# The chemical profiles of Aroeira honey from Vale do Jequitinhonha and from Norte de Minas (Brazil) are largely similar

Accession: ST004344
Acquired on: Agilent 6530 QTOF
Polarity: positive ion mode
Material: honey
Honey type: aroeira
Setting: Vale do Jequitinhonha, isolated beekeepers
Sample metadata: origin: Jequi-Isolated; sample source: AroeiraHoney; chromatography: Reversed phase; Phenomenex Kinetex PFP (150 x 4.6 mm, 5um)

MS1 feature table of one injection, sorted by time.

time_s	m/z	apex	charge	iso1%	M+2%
596	375.117	2.0e3	-	-	-
596	227.128	2.0e3	-	-	-
596	100.929	1.6e3	-	-	-
596	297.093	1.5e3	-	-	-
596	125.095	1.1e3	-	-	-
596	547.199	2.8e3	-	-	-
596	167.105	2.0e3	-	-	-
596	105.068	1.9e3	-	-	-
596	107.047	1.7e3	-	-	-
596	376.163	1.7e3	-	-	-
596	163.111	1.7e3	-	-	-
596	395.160	1.6e3	-	-	-
596	265.024	1.6e3	-	-	-
596	338.096	1.3e3	-	-	-
596	251.091	1.1e3	-	-	-
597	304.174	3.7e3	-	-	-
597	267.112	4.8e3	-	-	-
597	352.211	2.2e3	1	27	-
597	142.121	2.1e3	-	-	-
597	262.108	1.4e3	-	-	-
597	518.162	1.2e3	-	-	-
598	284.110	5.4e3	-	-	-
598	367.069	2.0e3	-	-	-
598	349.100	1.8e3	-	-	-
598	128.106	1.3e3	-	-	-
598	315.134	5.6e3	-	-	-
598	360.104	4.5e3	-	-	-
598	269.126	1.7e3	-	-	-
598	127.071	1.3e3	-	-	-
599	268.115	1.2e3	-	-	-
599	215.080	4.2e3	-	-	-
599	110.008	3.4e3	-	-	-
599	200.106	1.3e3	-	-	-
599	391.155	1.3e3	-	-	-
600	132.043	3.5e3	-	-	-
600	330.134	2.6e3	-	-	-
600	160.074	2.3e3	-	-	-
600	333.149	2.2e3	-	-	-
600	384.154	1.7e3	-	-	-
600	137.059	1.6e3	-	-	-
